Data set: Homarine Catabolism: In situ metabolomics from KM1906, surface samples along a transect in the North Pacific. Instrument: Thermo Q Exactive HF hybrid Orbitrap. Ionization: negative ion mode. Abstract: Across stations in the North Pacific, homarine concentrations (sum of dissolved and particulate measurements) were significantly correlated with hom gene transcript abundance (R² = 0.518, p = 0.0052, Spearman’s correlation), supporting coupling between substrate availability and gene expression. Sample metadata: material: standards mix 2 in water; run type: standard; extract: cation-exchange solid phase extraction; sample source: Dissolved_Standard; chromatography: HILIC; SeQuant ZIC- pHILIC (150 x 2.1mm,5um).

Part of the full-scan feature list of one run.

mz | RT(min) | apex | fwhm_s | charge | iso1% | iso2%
125.035 | 2.08 | 5.9e4 | 6 | - | - | -
74.990 | 2.08 | 5.3e4 | 5 | - | - | -
63.961 | 2.08 | 5.3e4 | 7 | - | - | -
107.933 | 2.10 | 6.3e4 | 6 | - | - | -
162.055 | 2.11 | 2.5e5 | 8 | - | - | -
132.056 | 2.11 | 2.1e5 | 9 | - | - | -
193.087 | 2.11 | 1.9e5 | 8 | - | - | -
164.035 | 2.11 | 1.9e5 | 8 | - | - | -
164.071 | 2.11 | 7.9e4 | 6 | - | - | -
120.044 | 2.11 | 5.7e4 | 9 | - | - | -
229.072 | 2.13 | 3.2e5 | 6 | - | - | -
234.041 | 2.13 | 1.5e5 | 10 | - | - | -
146.060 | 2.14 | 1.1e5 | 6 | - | - | -
221.154 | 2.14 | 8.6e4 | 63 | - | - | -
298.914 | 2.14 | 8.4e4 | 7 | - | - | -
271.082 | 2.16 | 1.9e5 | 6 | - | - | -
78.918 | 2.16 | 1.4e5 | 5 | - | - | -
190.050 | 2.16 | 7.7e4 | 6 | - | - | -
141.055 | 2.16 | 5.4e4 | 7 | - | - | -
80.916 | 2.17 | 1.6e5 | 6 | - | - | -
273.883 | 2.17 | 5.7e4 | 25 | - | - | -
345.088 | 2.19 | 1.6e5 | 10 | - | - | -
133.050 | 2.19 | 1.0e5 | 6 | - | - | -
149.000 | 2.20 | 2.3e5 | 7 | - | - | -
173.081 | 2.20 | 1.3e5 | 12 | - | - | -
192.911 | 2.20 | 6.4e4 | 19 | - | - | -
217.072 | 2.22 | 2.6e5 | 7 | - | - | -
227.086 | 2.22 | 1.4e5 | 33 | - | - | -
309.088 | 2.22 | 1.3e5 | 5 | - | - | -
78.966 | 2.22 | 7.6e4 | 5 | - | - | -
74.990 | 2.24 | 3.3e5 | 5 | - | - | -
92.021 | 2.24 | 1.5e5 | 4 | - | - | -
123.044 | 2.24 | 1.0e5 | 6 | - | - | -
287.083 | 2.24 | 9.9e4 | 8 | - | - | -
217.108 | 2.24 | 8.1e4 | 22 | - | - | -
143.071 | 2.25 | 4.3e5 | 5 | - | - | -
108.044 | 2.25 | 1.1e5 | 10 | - | - | -
129.018 | 2.25 | 1.1e5 | 11 | - | - | -
93.000 | 2.25 | 6.8e4 | 6 | - | - | -
115.039 | 2.27 | 4.2e5 | 5 | - | - | -
152.996 | 2.27 | 4.0e5 | 4 | - | - | -
116.050 | 2.27 | 3.7e5 | 4 | - | - | -
187.061 | 2.27 | 3.5e5 | 5 | - | - | -
334.115 | 2.27 | 2.9e5 | 4 | - | - | -
117.055 | 2.27 | 2.6e5 | 4 | - | - | -
159.066 | 2.27 | 2.4e5 | 5 | - | - | -
159.102 | 2.27 | 1.5e5 | 6 | - | - | -
127.075 | 2.27 | 1.5e5 | 8 | - | - | -
141.055 | 2.27 | 1.1e5 | 7 | - | - | -
143.034 | 2.27 | 7.9e4 | 8 | - | - | -
243.087 | 2.27 | 6.4e4 | 6 | - | - | -
240.101 | 2.28 | 2.5e5 | 8 | - | - | -
172.040 | 2.28 | 2.4e5 | 5 | - | - | -
243.160 | 2.28 | 2.4e5 | 4 | - | - | -
122.071 | 2.28 | 1.1e5 | 8 | - | - | -
175.061 | 2.28 | 1.1e5 | 9 | - | - | -
169.098 | 2.28 | 9.9e4 | 10 | - | - | -
99.044 | 2.28 | 8.5e4 | 26 | - | - | -
226.106 | 2.30 | 2.8e5 | 7 | - | - | -
358.057 | 2.33 | 8.4e4 | 14 | - | - | -
242.098 | 2.33 | 8.3e4 | 10 | - | - | -
88.987 | 2.34 | 2.0e5 | 16 | - | - | -
179.997 | 2.34 | 1.9e5 | 20 | - | - | -
95.975 | 2.34 | 8.6e4 | 54 | - | - | -
118.926 | 2.34 | 8.0e4 | 26 | - | - | -
188.939 | 2.34 | 7.9e4 | 9 | - | - | -
194.939 | 2.34 | 6.5e4 | 7 | - | - | -
184.937 | 2.34 | 5.5e4 | 12 | - | - | -
359.078 | 2.36 | 1.9e5 | 14 | - | - | -
132.056 | 2.36 | 1.9e5 | 15 | - | - | -
91.029 | 2.36 | 1.6e5 | 7 | - | - | -
201.040 | 2.36 | 1.0e5 | 8 | - | - | -
120.056 | 2.36 | 9.5e4 | 4 | - | - | -
127.896 | 2.36 | 6.5e4 | 20 | - | - | -
232.924 | 2.36 | 6.3e4 | 6 | - | - | -
93.017 | 2.36 | 5.4e4 | 24 | - | - | -
332.060 | 2.37 | 1.2e5 | 6 | - | - | -
228.932 | 2.37 | 6.7e4 | 5 | - | - | -
248.080 | 2.37 | 6.4e4 | 14 | - | - | -
109.028 | 2.37 | 5.4e4 | 5 | - | - | -
318.064 | 2.38 | 1.6e5 | 10 | - | - | -
123.055 | 2.38 | 8.6e4 | 6 | - | - | -
105.935 | 2.40 | 1.6e5 | 40 | - | - | -
593.172 | 2.40 | 1.3e5 | 11 | - | - | -
93.044 | 2.40 | 1.1e5 | 17 | - | - | -
342.088 | 2.40 | 1.1e5 | 14 | - | - | -
214.833 | 2.40 | 7.8e4 | 23 | - | - | -
61.001 | 2.41 | 2.6e5 | 37 | - | - | -
96.976 | 2.41 | 2.4e5 | 4 | - | - | -
380.065 | 2.41 | 1.7e5 | 17 | - | - | -
99.925 | 2.41 | 9.6e4 | 16 | - | - | -
123.901 | 2.43 | 3.7e5 | 23 | - | - | -
125.899 | 2.43 | 1.4e5 | 26 | - | - | -
122.967 | 2.43 | 8.4e4 | 71 | - | - | -
87.008 | 2.43 | 7.3e4 | 59 | - | - | -
265.148 | 2.43 | 6.0e4 | 7 | - | - | -
283.630 | 2.43 | 5.5e4 | 17 | - | - | -
102.055 | 2.45 | 1.5e5 | 181 | - | - | -
297.086 | 2.45 | 1.2e5 | 17 | - | - | -
119.034 | 2.45 | 1.1e5 | 71 | - | - | -
107.049 | 2.45 | 8.2e4 | 8 | - | - | -
100.985 | 2.46 | 2.2e5 | 37 | - | - | -
212.834 | 2.46 | 6.2e4 | 16 | - | - | -
107.933 | 2.48 | 8.2e4 | 39 | - | - | -
420.102 | 2.49 | 3.6e5 | 20 | 1 | 20 | -
205.867 | 2.49 | 9.6e4 | 22 | - | - | -
328.144 | 2.51 | 3.5e5 | 15 | 1 | 15 | -
337.906 | 2.51 | 3.3e5 | 121 | - | - | -
339.904 | 2.51 | 1.9e5 | 103 | - | - | -
374.955 | 2.54 | 2.2e5 | 29 | - | - | -
107.035 | 2.55 | 4.3e5 | 4 | - | - | -
82.040 | 2.55 | 1.9e5 | 7 | - | - | -
91.029 | 2.55 | 1.8e5 | 4 | - | - | -
68.013 | 2.55 | 1.0e5 | 20 | - | - | -
65.997 | 2.55 | 8.5e4 | 7 | - | - | -
163.004 | 2.57 | 1.1e5 | 31 | - | - | -
338.092 | 2.57 | 6.3e4 | 18 | - | - | -
88.047 | 2.58 | 6.9e4 | 42 | - | - | -
125.015 | 2.60 | 1.3e5 | 29 | - | - | -
222.937 | 2.60 | 9.8e4 | 21 | - | - | -
297.977 | 2.60 | 6.6e4 | 20 | - | - | -
138.940 | 2.60 | 6.1e4 | 15 | - | - | -
124.011 | 2.62 | 2.0e5 | 19 | - | - | -
201.113 | 2.62 | 7.1e4 | 20 | - | - | -
292.192 | 2.62 | 6.3e4 | 22 | - | - | -
96.976 | 2.63 | 2.9e5 | 15 | - | - | -
134.894 | 2.63 | 7.3e4 | 77 | - | - | -
199.007 | 2.65 | 6.3e4 | 21 | - | - | -
478.929 | 2.66 | 6.1e4 | 12 | - | - | -
121.040 | 2.68 | 3.5e5 | 24 | - | - | -
153.981 | 2.68 | 2.8e5 | 16 | - | - | -
81.952 | 2.68 | 7.1e4 | 23 | - | - | -
248.080 | 2.69 | 1.1e5 | 9 | - | - | -
269.014 | 2.71 | 2.2e5 | 25 | - | - | -
127.075 | 2.71 | 6.1e4 | 34 | - | - | -
217.108 | 2.71 | 5.7e4 | 6 | - | - | -
207.990 | 2.71 | 5.7e4 | 27 | - | - | -
72.008 | 2.72 | 5.4e4 | 27 | - | - | -
78.966 | 2.74 | 8.4e4 | 30 | - | - | -
213.186 | 2.74 | 8.0e4 | 68 | - | - | -
123.901 | 2.75 | 2.9e5 | 11 | - | - | -
318.065 | 2.75 | 7.1e4 | 9 | - | - | -
273.883 | 2.75 | 6.9e4 | 12 | - | - | -
253.217 | 2.75 | 5.9e4 | 10 | - | - | -
221.154 | 2.77 | 8.3e4 | 32 | - | - | -
334.100 | 2.77 | 5.5e4 | 17 | - | - | -
111.019 | 2.77 | 5.2e4 | 14 | - | - | -
61.001 | 2.78 | 1.6e5 | 6 | - | - | -
265.148 | 2.78 | 5.6e4 | 26 | - | - | -
151.039 | 2.80 | 5.4e4 | 27 | - | - | -
61.017 | 2.86 | 1.3e5 | 13 | - | - | -
198.954 | 2.86 | 7.8e4 | 33 | - | - | -
82.029 | 2.87 | 1.1e5 | 7 | - | - | -
136.051 | 2.87 | 6.4e4 | 10 | - | - | -
123.990 | 2.89 | 5.2e4 | 5 | - | - | -
326.188 | 2.91 | 7.4e4 | 58 | - | - | -
283.630 | 2.91 | 6.2e4 | 63 | - | - | -
292.192 | 2.92 | 6.4e4 | 17 | - | - | -
96.976 | 2.94 | 3.0e5 | 33 | - | - | -
102.063 | 2.94 | 5.7e4 | 12 | - | - | -
88.039 | 2.95 | 8.7e4 | 61 | - | - | -
74.990 | 2.95 | 5.7e4 | 6 | - | - | -
118.058 | 2.97 | 5.2e4 | 9 | - | - | -
92.024 | 2.98 | 4.4e5 | 5 | - | - | -
145.051 | 2.98 | 4.0e5 | 4 | - | - | -
82.029 | 2.98 | 3.9e5 | 4 | - | - | -
68.013 | 2.98 | 3.0e5 | 6 | - | - | -
123.055 | 2.98 | 2.6e5 | 5 | - | - | -
120.056 | 2.98 | 2.5e5 | 4 | - | - | -
65.997 | 2.98 | 2.3e5 | 9 | - | - | -
159.066 | 2.98 | 1.6e5 | 5 | - | - | -
175.061 | 2.98 | 1.1e5 | 10 | - | - | -
100.039 | 2.98 | 7.6e4 | 24 | - | - | -
114.019 | 2.98 | 7.3e4 | 49 | - | - | -
188.093 | 2.98 | 5.3e4 | 29 | - | - | -
157.050 | 3.03 | 1.5e5 | 52 | - | - | -
212.835 | 3.03 | 6.5e4 | 40 | - | - | -
127.039 | 3.03 | 6.0e4 | 5 | - | - | -
202.050 | 3.03 | 5.4e4 | 10 | - | - | -
111.044 | 3.04 | 6.5e4 | 31 | - | - | -
286.970 | 3.04 | 6.3e4 | 7 | - | - | -
205.867 | 3.06 | 8.7e4 | 33 | - | - | -
99.044 | 3.06 | 6.4e4 | 17 | - | - | -
132.037 | 3.06 | 6.2e4 | 5 | - | - | -
214.833 | 3.07 | 7.8e4 | 39 | - | - | -
104.042 | 3.07 | 7.3e4 | 14 | - | - | -
238.128 | 3.07 | 5.6e4 | 7 | - | - | -
155.979 | 3.09 | 2.6e5 | 20 | - | - | -
212.133 | 3.09 | 1.0e5 | 19 | - | - | -
297.244 | 3.09 | 7.0e4 | 27 | - | - | -
240.894 | 3.09 | 5.4e4 | 6 | - | - | -
392.911 | 3.10 | 1.4e5 | 21 | - | - | -
145.086 | 3.10 | 9.3e4 | 8 | - | - | -
316.930 | 3.10 | 5.9e4 | 15 | - | - | -
93.017 | 3.10 | 5.4e4 | 13 | - | - | -
314.934 | 3.12 | 3.3e5 | 20 | - | - | -
82.960 | 3.12 | 8.7e4 | 23 | - | - | -
315.934 | 3.12 | 7.2e4 | 5 | - | - | -
271.228 | 3.12 | 6.1e4 | 5 | - | - | -
312.172 | 3.12 | 6.0e4 | 16 | - | - | -
253.217 | 3.12 | 5.9e4 | 20 | - | - | -
162.950 | 3.13 | 2.6e5 | 22 | - | - | -
304.926 | 3.13 | 2.3e5 | 14 | - | - | -
138.940 | 3.13 | 6.7e4 | 42 | - | - | -
141.967 | 3.16 | 2.0e5 | 18 | - | - | -
203.869 | 3.16 | 1.1e5 | 110 | - | - | -
265.148 | 3.16 | 6.4e4 | 9 | - | - | -
136.990 | 3.18 | 1.7e5 | 18 | - | - | -
111.019 | 3.18 | 6.0e4 | 8 | - | - | -
142.972 | 3.19 | 9.0e4 | 19 | - | - | -
225.946 | 3.21 | 7.8e4 | 22 | - | - | -
65.013 | 3.21 | 6.9e4 | 11 | - | - | -
247.988 | 3.21 | 6.1e4 | 24 | - | - | -
165.111 | 3.22 | 9.2e4 | 28 | - | - | -
227.081 | 3.22 | 8.1e4 | 34 | - | - | -
292.035 | 3.22 | 6.1e4 | 21 | - | - | -
265.157 | 3.22 | 5.8e4 | 24 | - | - | -
215.083 | 3.27 | 6.0e4 | 7 | - | - | -
61.001 | 3.30 | 2.0e5 | 9 | - | - | -
126.904 | 3.30 | 6.2e4 | 18 | - | - | -
127.896 | 3.30 | 5.5e4 | 19 | - | - | -
133.038 | 3.32 | 2.3e5 | 26 | - | - | -
202.943 | 3.32 | 5.3e4 | 19 | - | - | -
113.060 | 3.33 | 1.6e5 | 52 | - | - | -
74.990 | 3.33 | 6.1e4 | 11 | - | - | -
211.058 | 3.35 | 3.1e5 | 26 | - | - | -
123.027 | 3.35 | 1.9e5 | 32 | - | - | -
120.056 | 3.35 | 7.4e4 | 6 | - | - | -
211.912 | 3.35 | 6.6e4 | 5 | - | - | -
141.937 | 3.35 | 6.6e4 | 8 | - | - | -
105.045 | 3.35 | 5.6e4 | 6 | - | - | -
61.017 | 3.36 | 1.4e5 | 7 | - | - | -
141.055 | 3.36 | 1.2e5 | 34 | - | - | -
292.192 | 3.36 | 7.3e4 | 14 | - | - | -
212.236 | 3.36 | 6.4e4 | 6 | - | - | -
123.901 | 3.38 | 2.9e5 | 77 | - | - | -
149.059 | 3.39 | 2.2e5 | 24 | - | - | -
125.899 | 3.39 | 1.4e5 | 46 | - | - | -
238.128 | 3.39 | 6.6e4 | 17 | - | - | -
227.078 | 3.41 | 7.0e4 | 9 | - | - | -
93.044 | 3.42 | 7.5e4 | 41 | - | - | -
271.228 | 3.42 | 5.9e4 | 11 | - | - | -
162.959 | 3.42 | 5.5e4 | 13 | - | - | -
312.173 | 3.45 | 6.0e4 | 6 | - | - | -
78.918 | 3.47 | 3.9e5 | 40 | - | - | -
129.055 | 3.47 | 2.9e5 | 70 | - | - | -
185.045 | 3.47 | 2.0e5 | 37 | - | - | -
99.044 | 3.47 | 6.9e4 | 31 | - | - | -
97.065 | 3.48 | 9.7e4 | 24 | - | - | -
221.154 | 3.48 | 9.0e4 | 10 | - | - | -
114.019 | 3.48 | 7.3e4 | 31 | - | - | -
165.040 | 3.50 | 8.2e4 | 134 | - | - | -
160.040 | 3.50 | 5.2e4 | 8 | - | - | -
285.271 | 3.52 | 6.8e4 | 12 | - | - | -
93.017 | 3.52 | 5.9e4 | 8 | - | - | -
91.029 | 3.56 | 3.3e5 | 4 | - | - | -
132.056 | 3.56 | 3.3e5 | 11 | - | - | -
92.024 | 3.56 | 2.6e5 | 10 | - | - | -
120.056 | 3.56 | 2.3e5 | 8 | - | - | -
145.051 | 3.56 | 2.0e5 | 3 | - | - | -
130.040 | 3.56 | 1.5e5 | 4 | - | - | -
212.132 | 3.56 | 1.4e5 | 41 | - | - | -
68.013 | 3.56 | 1.3e5 | 30 | - | - | -
110.975 | 3.56 | 1.3e5 | 20 | - | - | -
111.936 | 3.56 | 8.3e4 | 64 | - | - | -
116.079 | 3.56 | 7.6e4 | 4 | - | - | -
94.029 | 3.56 | 7.4e4 | 39 | - | - | -
80.011 | 3.58 | 1.2e5 | 55 | - | - | -
182.996 | 3.58 | 5.6e4 | 8 | - | - | -
123.934 | 3.58 | 5.6e4 | 6 | - | - | -
128.034 | 3.58 | 5.6e4 | 16 | - | - | -
135.050 | 3.59 | 3.5e5 | 25 | - | - | -
159.102 | 3.59 | 8.5e4 | 46 | - | - | -
135.043 | 3.61 | 1.2e5 | 34 | - | - | -
265.148 | 3.61 | 8.3e4 | 45 | - | - | -
116.042 | 3.61 | 8.0e4 | 17 | - | - | -
138.940 | 3.61 | 7.3e4 | 12 | - | - | -
265.157 | 3.62 | 6.1e4 | 15 | - | - | -
65.013 | 3.64 | 3.3e5 | 7 | - | - | -
82.040 | 3.64 | 2.8e5 | 7 | - | - | -
105.045 | 3.64 | 2.0e5 | 6 | - | - | -
136.051 | 3.64 | 1.8e5 | 6 | - | - | -
163.061 | 3.64 | 1.7e5 | 11 | - | - | -
81.045 | 3.64 | 1.6e5 | 9 | - | - | -
118.040 | 3.64 | 1.6e5 | 12 | - | - | -
123.055 | 3.64 | 1.4e5 | 25 | - | - | -
95.024 | 3.64 | 1.4e5 | 6 | - | - | -
159.066 | 3.64 | 1.2e5 | 16 | - | - | -
227.080 | 3.64 | 1.0e5 | 11 | - | - | -
107.024 | 3.64 | 9.5e4 | 9 | - | - | -
160.062 | 3.64 | 8.2e4 | 17 | - | - | -
110.032 | 3.65 | 2.3e5 | 19 | - | - | -
135.970 | 3.65 | 1.7e5 | 15 | - | - | -
221.154 | 3.65 | 7.4e4 | 4 | - | - | -
107.933 | 3.65 | 6.6e4 | 40 | - | - | -
118.926 | 3.65 | 6.0e4 | 12 | - | - | -
152.011 | 3.67 | 3.9e5 | 18 | - | - | -
272.077 | 3.67 | 1.2e5 | 32 | - | - | -
158.126 | 3.67 | 1.0e5 | 38 | - | - | -
184.937 | 3.67 | 8.6e4 | 16 | - | - | -
143.034 | 3.67 | 6.2e4 | 23 | - | - | -
258.921 | 3.69 | 1.0e5 | 45 | - | - | -
97.028 | 3.69 | 9.6e4 | 13 | - | - | -
95.013 | 3.69 | 6.2e4 | 10 | - | - | -
141.000 | 3.70 | 3.0e5 | 61 | - | - | -
61.017 | 3.71 | 1.9e5 | 4 | - | - | -
206.163 | 3.71 | 1.1e5 | 55 | - | - | -
212.236 | 3.71 | 9.7e4 | 4 | - | - | -
226.181 | 3.73 | 8.2e4 | 6 | - | - | -
127.075 | 3.73 | 8.1e4 | 6 | - | - | -
151.012 | 3.73 | 7.6e4 | 7 | - | - | -
201.113 | 3.73 | 6.8e4 | 53 | - | - | -
272.884 | 3.74 | 2.0e5 | 32 | - | - | -
257.239 | 3.74 | 7.9e4 | 9 | - | - | -
253.217 | 3.74 | 7.3e4 | 9 | - | - | -
237.997 | 3.74 | 6.1e4 | 7 | - | - | -
188.035 | 3.76 | 8.0e4 | 17 | - | - | -
63.961 | 3.76 | 6.8e4 | 23 | - | - | -
123.982 | 3.76 | 6.0e4 | 11 | - | - | -
337.331 | 3.77 | 9.1e4 | 77 | - | - | -
122.071 | 3.77 | 6.4e4 | 35 | - | - | -
117.928 | 3.79 | 1.8e5 | 78 | - | - | -
235.953 | 3.79 | 9.2e4 | 23 | - | - | -
78.966 | 3.79 | 8.8e4 | 56 | - | - | -
198.954 | 3.79 | 7.0e4 | 32 | - | - | -
123.008 | 3.79 | 6.4e4 | 12 | - | - | -
87.008 | 3.81 | 8.3e4 | 46 | - | - | -
227.080 | 3.82 | 8.7e4 | 13 | - | - | -
168.050 | 3.84 | 9.4e4 | 33 | - | - | -
285.271 | 3.84 | 6.0e4 | 13 | - | - | -
195.905 | 3.85 | 1.7e5 | 28 | - | - | -
109.995 | 3.87 | 1.7e5 | 23 | - | - | -
326.188 | 3.87 | 6.9e4 | 12 | - | - | -
152.038 | 3.88 | 2.3e5 | 7 | - | - | -
265.157 | 3.88 | 7.2e4 | 11 | - | - | -
138.940 | 3.88 | 5.8e4 | 12 | - | - | -
212.017 | 3.90 | 1.3e5 | 94 | - | - | -
284.958 | 3.90 | 8.2e4 | 20 | - | - | -
96.976 | 3.93 | 2.6e5 | 14 | - | - | -
208.921 | 3.93 | 1.5e5 | 16 | - | - | -
198.954 | 3.93 | 6.3e4 | 4 | - | - | -
151.012 | 3.93 | 5.9e4 | 7 | - | - | -
152.038 | 3.95 | 2.0e5 | 8 | - | - | -
144.110 | 3.96 | 5.3e4 | 13 | - | - | -
402.196 | 3.98 | 7.5e4 | 20 | - | - | -
99.925 | 3.98 | 7.5e4 | 13 | - | - | -
151.039 | 3.98 | 7.3e4 | 13 | - | - | -
283.961 | 3.98 | 7.0e4 | 10 | - | - | -
109.999 | 3.99 | 4.1e5 | 23 | - | - | -
320.085 | 3.99 | 8.1e4 | 23 | - | - | -
386.936 | 3.99 | 7.5e4 | 17 | - | - | -
205.867 | 3.99 | 7.4e4 | 17 | - | - | -
299.259 | 3.99 | 6.0e4 | 12 | - | - | -
111.000 | 4.02 | 1.7e5 | 18 | - | - | -
81.952 | 4.02 | 9.8e4 | 18 | - | - | -
445.110 | 4.02 | 9.4e4 | 7 | - | - | -
145.050 | 4.02 | 8.8e4 | 21 | - | - | -
114.019 | 4.02 | 8.3e4 | 4 | - | - | -
107.933 | 4.02 | 5.7e4 | 10 | - | - | -
283.630 | 4.02 | 5.2e4 | 17 | - | - | -
240.982 | 4.04 | 3.8e5 | 21 | - | - | -
360.940 | 4.04 | 2.6e5 | 21 | - | - | -
82.029 | 4.04 | 8.1e4 | 22 | - | - | -
404.947 | 4.04 | 6.1e4 | 10 | - | - | -
125.035 | 4.04 | 6.1e4 | 8 | - | - | -
253.217 | 4.04 | 5.9e4 | 6 | - | - | -
61.036 | 4.04 | 5.9e4 | 17 | - | - | -
148.988 | 4.06 | 9.9e4 | 28 | - | - | -
212.130 | 4.07 | 1.1e5 | 10 | - | - | -
201.113 | 4.07 | 7.3e4 | 10 | - | - | -
96.976 | 4.09 | 2.8e5 | 4 | - | - | -
82.040 | 4.09 | 1.9e5 | 5 | - | - | -
116.050 | 4.09 | 1.1e5 | 39 | - | - | -
127.075 | 4.09 | 7.1e4 | 10 | - | - | -
238.039 | 4.09 | 5.5e4 | 10 | - | - | -
61.001 | 4.10 | 2.1e5 | 10 | - | - | -
312.172 | 4.10 | 6.5e4 | 8 | - | - | -
201.149 | 4.10 | 5.7e4 | 11 | - | - | -
145.086 | 4.10 | 5.7e4 | 9 | - | - | -
63.961 | 4.13 | 5.8e4 | 14 | - | - | -
188.035 | 4.13 | 5.6e4 | 8 | - | - | -
238.127 | 4.15 | 8.6e4 | 8 | - | - | -
253.217 | 4.15 | 7.0e4 | 7 | - | - | -
227.058 | 4.17 | 9.8e4 | 40 | - | - | -
265.158 | 4.17 | 6.3e4 | 11 | - | - | -
326.188 | 4.17 | 5.7e4 | 9 | - | - | -
129.018 | 4.20 | 7.8e4 | 19 | - | - | -
68.013 | 4.20 | 6.9e4 | 7 | - | - | -
91.021 | 4.21 | 4.3e5 | 338 | - | - | -
376.094 | 4.21 | 1.9e5 | 12 | - | - | -
241.065 | 4.21 | 8.8e4 | 32 | - | - | -
169.098 | 4.24 | 1.0e5 | 15 | - | - | -
190.050 | 4.24 | 9.6e4 | 38 | - | - | -
123.055 | 4.24 | 6.9e4 | 11 | - | - | -
141.000 | 4.26 | 2.3e5 | 23 | - | - | -
172.040 | 4.26 | 2.0e5 | 23 | - | - | -
136.034 | 4.26 | 1.1e5 | 24 | - | - | -
378.848 | 4.26 | 1.0e5 | 14 | - | - | -
122.967 | 4.26 | 5.9e4 | 13 | - | - | -
102.063 | 4.26 | 5.2e4 | 26 | - | - | -
